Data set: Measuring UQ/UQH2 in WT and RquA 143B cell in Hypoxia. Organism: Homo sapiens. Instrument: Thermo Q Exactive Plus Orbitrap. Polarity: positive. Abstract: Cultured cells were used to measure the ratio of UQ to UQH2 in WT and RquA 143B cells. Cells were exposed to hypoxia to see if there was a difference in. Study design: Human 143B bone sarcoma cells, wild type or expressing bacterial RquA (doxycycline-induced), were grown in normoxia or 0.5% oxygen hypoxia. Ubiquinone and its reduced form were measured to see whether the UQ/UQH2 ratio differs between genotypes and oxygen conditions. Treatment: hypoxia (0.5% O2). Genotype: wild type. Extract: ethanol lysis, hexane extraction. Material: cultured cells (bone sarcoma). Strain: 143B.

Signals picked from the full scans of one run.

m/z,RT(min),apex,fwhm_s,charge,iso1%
764.654,4.55,7.1e4,2,-,-
637.534,4.55,4.1e4,3,-,-
725.472,4.55,4.1e4,1,1,49
618.585,4.55,1.4e5,1,-,-
627.618,4.55,8.4e4,4,-,-
934.766,4.55,6.5e4,2,1,52
619.604,4.55,6.0e4,1,-,-
826.697,4.56,8.9e4,3,1,51
620.604,4.56,7.2e4,4,1,40
965.724,4.56,6.8e4,2,1,62
640.562,4.56,6.3e4,2,-,-
609.593,4.56,6.3e4,3,-,-
641.547,4.56,4.6e4,2,-,-
669.440,4.56,1.3e5,2,1,49
965.730,4.56,6.0e4,2,1,71
848.675,4.56,7.5e4,3,-,-
662.594,4.57,1.1e5,2,1,41
819.611,4.57,5.8e4,1,-,-
602.616,4.57,6.2e4,4,1,23
635.660,4.57,4.5e4,2,-,-
648.623,4.57,3.7e4,2,-,-
815.676,4.57,1.1e5,2,-,-
652.608,4.57,6.1e4,1,-,-
849.694,4.57,5.5e4,3,-,-
871.664,4.57,3.6e4,1,-,-
670.621,4.58,7.6e4,2,1,57
609.508,4.58,6.1e4,2,-,-
689.616,4.58,4.3e4,3,-,-
866.682,4.58,4.3e4,5,1,52
705.600,4.58,4.2e4,2,-,-
941.705,4.58,1.4e5,2,1,59
627.538,4.58,1.4e5,2,-,-
649.523,4.58,1.3e5,2,1,58
936.751,4.58,8.9e4,3,-,-
643.431,4.58,5.5e4,2,1,30
895.700,4.58,3.5e4,2,-,-
624.615,4.58,7.4e4,2,-,-
890.727,4.58,6.8e4,2,1,74
791.623,4.58,5.4e4,3,-,-
852.675,4.58,5.1e4,2,-,-
636.540,4.58,4.6e4,2,-,-
760.208,4.58,4.3e4,2,1,67
616.495,4.58,3.8e4,1,1,41
741.443,4.58,5.1e4,1,-,-
823.654,4.59,9.5e4,3,-,-
642.507,4.59,4.2e4,2,-,-
637.551,4.59,3.5e4,1,-,-
921.700,4.59,1.1e5,2,1,55
601.606,4.59,5.8e4,1,-,-
876.665,4.59,4.1e4,3,-,-
619.532,4.59,3.7e4,2,-,-
686.573,4.59,8.8e4,1,1,48
618.633,4.59,6.8e4,1,-,-
840.709,4.59,4.0e4,3,-,-
691.528,4.59,1.1e5,2,-,-
641.512,4.59,7.8e4,2,-,-
648.636,4.59,3.9e4,2,-,-
620.615,4.59,3.4e4,1,-,-
969.741,4.60,5.7e4,2,1,77
937.762,4.60,4.9e4,3,-,-
624.622,4.60,6.2e4,2,-,-
600.610,4.60,1.6e5,7,-,-
629.635,4.60,9.3e4,4,-,-
964.780,4.60,6.8e4,2,1,58
662.579,4.60,4.5e4,1,-,-
679.446,4.60,1.4e5,2,-,-
677.569,4.60,8.3e4,1,-,-
635.657,4.60,4.7e4,1,-,-
696.472,4.61,5.5e4,3,-,-
924.270,4.61,1.4e5,2,1,87
618.552,4.61,1.1e5,2,1,38
638.625,4.61,6.6e4,5,-,-
727.579,4.61,3.3e4,2,-,-
601.555,4.61,8.5e4,1,-,-
620.603,4.61,5.5e4,2,-,-
693.568,4.61,3.9e4,1,-,-
778.682,4.61,3.4e4,1,-,-
606.613,4.62,7.6e4,7,-,-
846.706,4.62,7.3e4,1,-,-
689.504,4.62,6.0e4,2,1,58
893.696,4.62,4.9e4,1,-,-
625.476,4.62,6.8e4,2,-,-
852.662,4.62,1.1e5,4,1,36
644.577,4.62,8.9e4,2,-,-
724.508,4.62,1.0e5,4,-,-
676.610,4.62,8.3e4,2,-,-
645.590,4.62,3.7e4,2,-,-
833.586,4.62,8.0e4,1,-,-
647.621,4.62,4.5e4,2,1,65
626.479,4.62,3.6e4,2,-,-
647.439,4.62,3.5e4,1,-,-
658.652,4.63,1.4e5,6,1,46
618.634,4.63,9.1e4,1,-,-
635.651,4.63,8.4e4,3,-,-
806.582,4.63,5.6e4,2,-,-
877.673,4.63,1.4e5,2,1,56
767.569,4.63,6.7e4,1,-,-
642.661,4.63,6.2e4,7,-,-
649.537,4.63,4.2e4,2,1,49
656.640,4.63,3.8e4,4,-,-
